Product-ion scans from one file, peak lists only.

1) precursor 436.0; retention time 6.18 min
over 10%: 105.5 / 137.7 / 180.5 / 215.7 / 369.4 / 400.0 / 421.0 / 436.0. up to 10%: 75.3 / 77.1.

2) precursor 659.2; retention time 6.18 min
over 10%: 92.0 / 117.0 / 147.1 / 148.1 / 161.1 / 215.5 / 220.1 / 336.1. up to 10%: 136.6 / 267.1.

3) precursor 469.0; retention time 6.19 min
over 10%: 80.0 / 93.0 / 127.0 / 129.0 / 157.0 / 282.0. up to 10%: 82.0 / 297.0.

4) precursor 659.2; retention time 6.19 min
over 10%: 220.1 / 356.1 / 376.1. up to 10%: 215.5.

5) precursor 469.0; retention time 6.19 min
over 10%: 80.0 / 93.0 / 156.0 / 157.0 / 188.0 / 297.0 / 469.0. up to 10%: 159.0 / 311.0 / 313.0.

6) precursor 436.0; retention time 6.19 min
over 10%: 57.8 / 80.0 / 123.9 / 146.8 / 221.2 / 222.8 / 240.3 / 403.7 / 421.0.

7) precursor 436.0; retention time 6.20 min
over 10%: 54.8 / 80.0 / 80.7 / 81.0 / 84.6 / 86.3 / 110.7 / 130.6 / 221.2 / 351.3.

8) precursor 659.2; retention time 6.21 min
over 10%: 215.5 / 220.1 / 356.1 / 376.1.

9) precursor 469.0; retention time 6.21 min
over 10%: 80.0 / 93.0 / 156.0 / 157.0 / 188.0 / 297.0 / 469.0. up to 10%: 159.0 / 311.0 / 313.0.

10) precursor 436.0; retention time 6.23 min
over 10%: 63.2 / 75.7 / 80.0 / 213.9 / 220.7 / 221.2 / 284.0 / 344.3 / 363.3 / 363.9.

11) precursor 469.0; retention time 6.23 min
over 10%: 80.0 / 93.0 / 156.0 / 157.0 / 188.0 / 215.5 / 297.0 / 469.0. up to 10%: 159.0 / 313.0.

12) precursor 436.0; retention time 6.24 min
over 10%: 70.5 / 94.3 / 215.7 / 351.1 / 421.0 / 430.0 / 436.0.

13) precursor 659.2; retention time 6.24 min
over 10%: 215.5 / 220.1 / 336.1 / 356.1. up to 10%: 356.1.

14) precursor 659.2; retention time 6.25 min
over 10%: 117.0 / 147.1 / 148.1 / 161.1 / 180.4 / 220.1 / 221.2 / 336.1 / 545.6. up to 10%: 92.0.

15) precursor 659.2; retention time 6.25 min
over 10%: 220.1 / 356.1 / 376.1. up to 10%: 215.5 / 215.5.

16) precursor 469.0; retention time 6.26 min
over 10%: 80.0 / 93.0 / 127.0 / 129.0 / 157.0 / 282.0. up to 10%: 82.0 / 215.7 / 297.0.

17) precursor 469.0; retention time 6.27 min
over 10%: 80.0 / 93.0 / 127.0 / 129.0 / 156.0 / 157.0 / 188.0 / 297.0. up to 10%: 159.0.

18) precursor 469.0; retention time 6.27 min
over 10%: 80.0 / 93.0 / 156.0 / 157.0 / 188.0 / 297.0 / 469.0. up to 10%: 159.0 / 311.0 / 313.0.

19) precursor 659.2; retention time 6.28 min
over 10%: 220.1 / 356.1 / 376.1. up to 10%: 59.6 / 143.8 / 163.1 / 221.2 / 314.1.

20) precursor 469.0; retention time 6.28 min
over 10%: 80.0 / 93.0 / 127.0 / 129.0 / 157.0 / 282.0. up to 10%: 82.0 / 297.0.

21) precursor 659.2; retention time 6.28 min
over 10%: 98.2 / 104.9 / 117.0 / 147.1 / 161.1 / 185.3 / 220.1 / 221.2 / 336.1 / 646.4.

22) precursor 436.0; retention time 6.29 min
over 10%: 205.6 / 215.7 / 215.7 / 421.0 / 436.0. up to 10%: 61.3 / 102.3 / 174.4 / 291.6 / 304.3.

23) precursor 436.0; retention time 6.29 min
over 10%: 55.4 / 60.1 / 61.9 / 70.3 / 80.0 / 151.3 / 175.6 / 320.5 / 340.0 / 421.0.

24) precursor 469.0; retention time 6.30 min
over 10%: 80.0 / 93.0 / 156.0 / 157.0 / 188.0 / 297.0 / 469.0. up to 10%: 159.0 / 311.0 / 313.0.

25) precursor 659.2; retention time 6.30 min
over 10%: 62.8 / 95.0 / 96.1 / 118.4 / 167.7 / 209.6 / 220.1 / 221.2 / 356.1 / 569.8.

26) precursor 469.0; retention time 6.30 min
over 10%: 80.0 / 93.0 / 127.0 / 129.0 / 157.0 / 282.0. up to 10%: 82.0 / 297.0.

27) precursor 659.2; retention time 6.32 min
over 10%: 117.0 / 147.1 / 161.1 / 220.1 / 327.2 / 336.1 / 356.1 / 616.1. up to 10%: 128.6 / 152.2.

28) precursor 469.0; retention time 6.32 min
over 10%: 80.0 / 93.0 / 157.0 / 188.0 / 297.0 / 469.0. up to 10%: 156.0 / 159.0 / 311.0 / 313.0.

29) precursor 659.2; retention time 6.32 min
over 10%: 57.8 / 62.7 / 85.8 / 213.5 / 220.1 / 221.2 / 356.1 / 376.1 / 526.4.

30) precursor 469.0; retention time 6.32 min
over 10%: 80.0 / 93.0 / 127.0 / 129.0 / 157.0 / 282.0. up to 10%: 82.0 / 215.7 / 297.0.

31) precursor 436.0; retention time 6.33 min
over 10%: 59.0 / 61.6 / 124.1 / 215.7 / 215.7 / 421.0 / 436.0.

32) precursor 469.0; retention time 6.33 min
over 10%: 80.0 / 93.0 / 127.0 / 129.0 / 157.0 / 188.0 / 215.7 / 297.0. up to 10%: 156.0 / 159.0.

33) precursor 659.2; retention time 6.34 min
over 10%: 92.7 / 131.9 / 161.1 / 188.2 / 220.1 / 336.1 / 337.4 / 356.1 / 434.5 / 489.6.

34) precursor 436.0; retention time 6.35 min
over 10%: 176.2 / 215.7 / 420.0 / 421.0 / 436.0. up to 10%: 67.7 / 97.9 / 160.1 / 209.9 / 307.1.

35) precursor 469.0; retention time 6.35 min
over 10%: 80.0 / 93.0 / 127.0 / 129.0 / 157.0 / 188.0 / 297.0. up to 10%: 156.0.

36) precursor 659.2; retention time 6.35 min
over 10%: 220.1 / 356.1. up to 10%: 97.6 / 127.4 / 192.9 / 221.2 / 226.2 / 336.1 / 626.9.

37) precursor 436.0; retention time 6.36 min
over 10%: 80.0 / 81.0 / 97.4 / 144.0 / 168.7 / 197.0 / 215.4 / 221.2. up to 10%: 56.5 / 136.8.

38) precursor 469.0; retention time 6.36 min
over 10%: 80.0 / 93.0 / 157.0 / 188.0 / 215.5 / 297.0 / 469.0. up to 10%: 156.0 / 311.0 / 313.0.

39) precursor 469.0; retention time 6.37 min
over 10%: 80.0 / 93.0 / 127.0 / 129.0 / 157.0 / 188.0 / 297.0. up to 10%: 156.0.

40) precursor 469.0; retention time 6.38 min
over 10%: 80.0 / 93.0 / 157.0 / 188.0 / 215.5 / 297.0 / 469.0. up to 10%: 113.0 / 156.0 / 313.0.

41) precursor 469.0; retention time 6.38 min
over 10%: 80.0 / 93.0 / 127.0 / 129.0 / 157.0 / 215.7 / 282.0. up to 10%: 82.0.

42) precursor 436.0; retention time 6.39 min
over 10%: 99.7 / 215.7 / 304.3 / 400.0 / 421.0 / 436.0. up to 10%: 50.4 / 107.1 / 188.9 / 211.6.

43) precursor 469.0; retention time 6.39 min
over 10%: 80.0 / 93.0 / 127.0 / 129.0 / 156.0 / 157.0 / 188.0 / 215.8 / 297.0. up to 10%: 113.0.

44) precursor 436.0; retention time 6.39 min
over 10%: 51.5 / 57.0 / 80.0 / 86.1 / 105.1 / 142.0 / 204.1 / 210.0 / 221.2 / 421.0.

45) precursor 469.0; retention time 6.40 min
over 10%: 80.0 / 93.0 / 156.0 / 157.0 / 188.0 / 297.0 / 469.0. up to 10%: 215.5 / 311.0 / 313.0.

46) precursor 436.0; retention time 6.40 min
over 10%: 145.9 / 215.7 / 227.0 / 304.3 / 318.7 / 421.0 / 436.0. up to 10%: 54.5 / 68.3 / 70.8.

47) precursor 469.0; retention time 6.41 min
over 10%: 80.0 / 93.0 / 127.0 / 129.0 / 157.0 / 282.0. up to 10%: 215.7 / 215.8.

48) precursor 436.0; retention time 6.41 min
over 10%: 66.3 / 69.9 / 70.7 / 80.0 / 81.0 / 95.3 / 158.4 / 221.2 / 261.9 / 320.9.

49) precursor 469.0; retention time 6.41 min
over 10%: 80.0 / 93.0 / 157.0 / 188.0 / 297.0 / 469.0. up to 10%: 156.0 / 215.5 / 215.5 / 313.0.

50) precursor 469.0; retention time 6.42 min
over 10%: 80.0 / 93.0 / 127.0 / 157.0 / 188.0 / 215.7 / 297.0. up to 10%: 82.0 / 129.0 / 156.0.

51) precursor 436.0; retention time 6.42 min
over 10%: 56.1 / 80.0 / 82.7 / 120.3 / 266.1 / 291.7 / 421.0.

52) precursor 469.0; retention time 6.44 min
over 10%: 80.0 / 93.0 / 127.0 / 129.0 / 157.0 / 215.7 / 282.0. up to 10%: 82.0.

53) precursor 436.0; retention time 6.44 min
over 10%: 56.6 / 66.6 / 80.0 / 81.0 / 108.3 / 221.2 / 379.1 / 432.3.

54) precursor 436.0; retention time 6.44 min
over 10%: 53.7 / 106.6 / 215.7 / 241.7 / 355.8 / 367.2 / 374.0 / 400.0 / 421.0 / 436.0.

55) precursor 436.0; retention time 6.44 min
over 10%: 80.0 / 94.0 / 117.6 / 131.2 / 154.5 / 172.1 / 221.2 / 249.1 / 258.3 / 421.0.

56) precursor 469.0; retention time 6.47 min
over 10%: 80.0 / 93.0 / 157.0 / 188.0 / 215.5 / 297.0 / 469.0. up to 10%: 156.0 / 311.0 / 313.0.

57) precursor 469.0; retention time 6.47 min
over 10%: 80.0 / 93.0 / 127.0 / 157.0 / 188.0 / 215.8 / 297.0. up to 10%: 129.0 / 156.0 / 159.0.

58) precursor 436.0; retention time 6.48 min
over 10%: 51.4 / 59.1 / 71.4 / 83.9 / 95.0 / 215.7 / 218.4 / 326.3 / 421.0 / 436.0.

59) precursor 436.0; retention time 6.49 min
over 10%: 80.0 / 81.0 / 221.2. up to 10%: 55.6 / 57.9 / 117.7.

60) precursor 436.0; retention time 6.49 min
over 10%: 57.8 / 78.2 / 215.7 / 304.6 / 421.0 / 436.0. up to 10%: 77.2.
